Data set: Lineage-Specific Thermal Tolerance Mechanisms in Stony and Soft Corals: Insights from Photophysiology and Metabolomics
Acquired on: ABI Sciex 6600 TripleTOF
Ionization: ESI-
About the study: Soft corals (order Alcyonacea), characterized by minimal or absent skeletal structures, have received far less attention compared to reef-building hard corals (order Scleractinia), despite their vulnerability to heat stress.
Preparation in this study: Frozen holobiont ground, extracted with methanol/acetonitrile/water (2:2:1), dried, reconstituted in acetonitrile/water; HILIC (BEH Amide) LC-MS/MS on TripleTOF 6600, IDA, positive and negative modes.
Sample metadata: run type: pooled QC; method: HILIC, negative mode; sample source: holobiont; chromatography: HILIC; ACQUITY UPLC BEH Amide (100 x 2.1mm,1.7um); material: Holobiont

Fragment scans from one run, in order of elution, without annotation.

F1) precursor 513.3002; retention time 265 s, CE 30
[513.306,100];[469.308,7];
[257.169,5];[257.159,4];
[130.087,1]

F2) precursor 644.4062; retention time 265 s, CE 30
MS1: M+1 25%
[176.091,100];[59.013,9]

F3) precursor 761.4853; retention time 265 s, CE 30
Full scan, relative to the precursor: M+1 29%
[293.170,7];[176.092,100]

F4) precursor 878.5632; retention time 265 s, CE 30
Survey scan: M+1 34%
[410.265,8];[293.172,42];
[176.094,100]

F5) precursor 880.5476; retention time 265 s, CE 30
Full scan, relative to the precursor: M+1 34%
[529.311,13];[412.219,8];
[295.151,32];[293.173,9];
[178.070,100];[176.094,15]

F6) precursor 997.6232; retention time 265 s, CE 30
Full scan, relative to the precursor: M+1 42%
[646.372,11];[529.319,100];
[529.298,20];[412.217,9];
[295.159,67];[295.146,22];
[178.074,78]

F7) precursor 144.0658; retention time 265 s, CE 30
[42.000,100]

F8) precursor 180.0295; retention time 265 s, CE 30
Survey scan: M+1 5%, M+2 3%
[61.992,100];[61.987,33];
[60.014,98]

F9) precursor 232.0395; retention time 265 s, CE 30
[130.084,52];[102.075,58];
[101.066,34];[74.006,20];
[42.000,100]

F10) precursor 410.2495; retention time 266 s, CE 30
[176.092,11];[125.023,9];
[59.014,100]

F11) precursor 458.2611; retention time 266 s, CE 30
[428.238,100];[414.244,49];
[217.997,18];[200.135,68];
[134.049,28]

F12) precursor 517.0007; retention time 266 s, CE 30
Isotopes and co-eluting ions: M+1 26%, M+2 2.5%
[457.156,35];[374.996,63];
[359.017,31];[217.002,100];
[201.027,27]

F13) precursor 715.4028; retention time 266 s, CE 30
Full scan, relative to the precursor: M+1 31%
[715.406,100];[685.395,5];
[130.079,1]

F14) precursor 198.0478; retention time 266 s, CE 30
[120.020,100];[82.032,83]

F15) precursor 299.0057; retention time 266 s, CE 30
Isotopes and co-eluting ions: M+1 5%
[217.002,56];[173.013,62];
[156.981,33];[59.014,100]

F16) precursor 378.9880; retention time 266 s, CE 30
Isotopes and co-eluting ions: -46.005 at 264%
[318.983,17];[258.965,100];
[220.995,21];[217.003,35];
[59.014,15]

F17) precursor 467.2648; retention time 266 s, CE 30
[467.262,42];[437.195,20];
[423.241,100]

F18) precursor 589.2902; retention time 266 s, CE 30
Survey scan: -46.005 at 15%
[589.289,39];[237.994,100]

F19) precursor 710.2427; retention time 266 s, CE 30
[359.015,100];[217.008,23]

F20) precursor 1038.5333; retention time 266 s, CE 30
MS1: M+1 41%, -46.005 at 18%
[742.388,100];[742.359,67];
[625.292,31];[625.273,92]

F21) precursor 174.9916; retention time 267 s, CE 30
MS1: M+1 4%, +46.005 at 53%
[59.016,100]

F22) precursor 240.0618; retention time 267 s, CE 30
[136.048,100]

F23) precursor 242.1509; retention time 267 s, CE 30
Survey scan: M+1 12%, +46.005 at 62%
[171.115,100];[100.039,14]

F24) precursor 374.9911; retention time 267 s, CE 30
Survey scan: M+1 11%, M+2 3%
[217.003,100];[173.011,13];
[59.014,15]

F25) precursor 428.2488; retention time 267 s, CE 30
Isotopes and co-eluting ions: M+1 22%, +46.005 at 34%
[384.268,91];[311.172,55];
[258.141,99];[214.154,23];
[145.066,75];[116.073,100]

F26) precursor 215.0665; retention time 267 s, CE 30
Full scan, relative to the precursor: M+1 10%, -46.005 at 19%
[100.039,30];[87.007,100];
[84.048,51];[59.014,51]

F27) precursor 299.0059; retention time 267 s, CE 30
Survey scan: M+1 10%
[223.024,10];[217.021,10];
[217.006,51];[173.008,100];
[156.984,50];[59.015,90]

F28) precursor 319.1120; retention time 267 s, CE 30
[258.978,62];[217.000,8];
[202.026,58];[186.048,21];
[176.968,20];[142.054,18];
[141.063,12];[115.041,11];
[98.027,40];[61.019,16];
[59.014,100];[42.004,7];
[41.999,15]

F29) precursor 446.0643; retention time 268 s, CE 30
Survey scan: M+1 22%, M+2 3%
[288.081,100];[217.005,19];
[130.087,16]

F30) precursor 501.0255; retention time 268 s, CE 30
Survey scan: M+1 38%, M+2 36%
[471.265,12];[359.149,25];
[359.015,50];[358.991,7];
[300.973,16];[217.006,100];
[201.024,56]

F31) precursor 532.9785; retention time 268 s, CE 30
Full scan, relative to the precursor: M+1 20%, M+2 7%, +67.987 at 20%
[374.993,100];[217.012,41];
[217.001,41];[173.008,9]

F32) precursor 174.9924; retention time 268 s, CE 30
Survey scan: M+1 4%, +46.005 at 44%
[59.014,100]

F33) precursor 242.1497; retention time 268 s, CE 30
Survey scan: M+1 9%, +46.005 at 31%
[171.110,100]

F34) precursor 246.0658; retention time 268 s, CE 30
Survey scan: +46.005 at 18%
[142.968,100];[100.008,17];
[98.979,100];[59.019,13]

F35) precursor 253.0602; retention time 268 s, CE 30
[226.040,19];[174.938,100];
[171.006,58];[78.960,62]

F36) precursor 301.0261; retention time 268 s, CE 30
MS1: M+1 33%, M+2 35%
[248.986,5];[218.997,8];
[201.027,10];[159.014,100];
[157.036,9];[141.003,4];
[115.024,8];[59.013,49]

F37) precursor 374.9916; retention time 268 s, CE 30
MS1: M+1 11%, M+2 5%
[217.004,100];[173.013,31];
[59.014,12]

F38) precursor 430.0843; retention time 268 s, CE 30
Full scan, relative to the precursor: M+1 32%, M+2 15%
[400.213,26];[309.146,23];
[288.075,100];[272.099,17];
[217.004,17];[130.088,32];
[59.013,6]

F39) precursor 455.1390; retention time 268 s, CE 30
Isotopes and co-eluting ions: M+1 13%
[129.022,100]

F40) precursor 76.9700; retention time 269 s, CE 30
[76.970,24];[59.969,100]

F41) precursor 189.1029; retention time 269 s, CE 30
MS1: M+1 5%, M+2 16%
[83.050,100];[59.015,56];
[43.021,60]

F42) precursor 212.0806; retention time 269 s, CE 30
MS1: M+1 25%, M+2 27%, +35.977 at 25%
[130.090,100];[122.995,38];
[94.979,22];[76.968,15];
[59.015,9]

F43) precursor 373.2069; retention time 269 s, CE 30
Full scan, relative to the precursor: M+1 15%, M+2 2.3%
[357.018,100];[343.197,33];
[130.083,40];[74.025,46];
[61.989,42];[59.016,81]

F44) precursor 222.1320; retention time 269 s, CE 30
[138.055,5];[59.015,100]

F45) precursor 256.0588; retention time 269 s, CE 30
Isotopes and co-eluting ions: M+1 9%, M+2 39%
[59.011,100]

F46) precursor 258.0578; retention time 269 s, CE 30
[88.037,46];[59.021,100]

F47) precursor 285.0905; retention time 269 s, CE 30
[241.130,20];[198.992,28];
[63.993,21];[61.990,100];
[59.016,40]

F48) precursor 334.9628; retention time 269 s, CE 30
[256.926,100];[99.007,21];
[59.019,96]

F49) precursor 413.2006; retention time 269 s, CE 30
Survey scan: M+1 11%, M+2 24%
[383.186,86];[297.190,60];
[254.946,42];[214.159,13];
[127.050,79];[114.059,42];
[61.987,100]

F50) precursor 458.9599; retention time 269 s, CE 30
[415.233,61];[414.974,28];
[372.948,27];[317.012,41];
[316.998,62];[301.025,100];
[298.999,24];[217.003,88];
[201.031,13];[159.014,32];
[115.050,37]

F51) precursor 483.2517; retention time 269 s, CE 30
[439.247,16];[439.234,100];
[421.228,31];[356.979,36];
[211.109,11];[152.078,19]

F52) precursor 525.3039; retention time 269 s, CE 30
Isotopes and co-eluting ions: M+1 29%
[525.310,100];[398.994,87]

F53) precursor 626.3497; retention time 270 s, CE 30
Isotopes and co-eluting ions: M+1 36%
[626.357,100];[582.322,28]

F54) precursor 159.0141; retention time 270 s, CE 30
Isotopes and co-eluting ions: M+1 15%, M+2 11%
[99.930,14];[97.014,7];
[59.016,100]

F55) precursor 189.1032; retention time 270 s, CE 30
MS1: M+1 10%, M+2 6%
[99.008,100];[59.016,15];
[59.011,46]

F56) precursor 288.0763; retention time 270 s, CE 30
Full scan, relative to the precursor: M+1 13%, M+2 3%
[226.044,4];[130.087,100]

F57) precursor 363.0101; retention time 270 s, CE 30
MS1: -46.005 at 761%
[219.005,37];[201.028,53];
[177.007,100];[59.013,10]

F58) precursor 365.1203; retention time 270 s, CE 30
[59.014,100]

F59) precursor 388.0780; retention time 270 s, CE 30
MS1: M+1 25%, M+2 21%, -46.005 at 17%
[159.017,100];[59.013,61]

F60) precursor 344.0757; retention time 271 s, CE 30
[202.046,26];[202.023,79];
[201.019,52];[158.035,54];
[134.046,100];[59.013,88]

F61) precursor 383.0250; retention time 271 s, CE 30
[300.947,100]

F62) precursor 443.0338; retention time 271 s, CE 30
[356.976,36];[301.047,67];
[301.002,100];[217.016,85];
[201.025,54]

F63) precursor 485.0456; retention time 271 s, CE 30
[201.026,100]

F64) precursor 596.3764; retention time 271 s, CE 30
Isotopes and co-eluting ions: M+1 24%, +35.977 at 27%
[596.382,100];[428.299,23];
[428.280,68];[411.270,44];
[371.269,32]

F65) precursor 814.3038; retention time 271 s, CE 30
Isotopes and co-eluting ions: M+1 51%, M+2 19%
[814.298,100];[770.282,5];
[538.288,4];[538.266,8]

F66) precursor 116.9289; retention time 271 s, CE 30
[116.929,23];[99.928,100]

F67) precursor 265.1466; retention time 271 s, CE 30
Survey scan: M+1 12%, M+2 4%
[96.960,100];[59.014,12]

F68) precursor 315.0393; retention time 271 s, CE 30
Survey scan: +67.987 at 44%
[255.233,76];[173.010,47];
[87.009,39];[80.964,59];
[59.016,100]

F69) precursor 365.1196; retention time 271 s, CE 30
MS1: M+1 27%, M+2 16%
[201.014,100];[149.116,29];
[126.020,79];[59.011,36]

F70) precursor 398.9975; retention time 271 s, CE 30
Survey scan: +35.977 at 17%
[298.991,100];[272.969,40];
[217.016,27];[217.001,45];
[159.014,81];[119.032,27];
[114.055,7];[113.025,32]

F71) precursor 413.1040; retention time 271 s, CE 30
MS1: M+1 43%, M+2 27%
[383.211,62];[129.065,27];
[61.987,100];[59.013,24]

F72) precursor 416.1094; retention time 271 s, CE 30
[416.116,24];[374.114,69];
[272.099,59];[198.068,100];
[59.011,18]

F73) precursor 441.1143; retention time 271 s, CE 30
[363.091,66];[352.063,16];
[352.045,9];[348.069,9];
[323.097,20];[323.080,24];
[308.073,17];[304.084,13];
[304.062,4];[279.102,4];
[217.006,100];[201.028,28];
[201.010,10];[59.014,8]

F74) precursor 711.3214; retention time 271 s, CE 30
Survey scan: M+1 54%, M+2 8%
[711.321,100];[431.173,27]
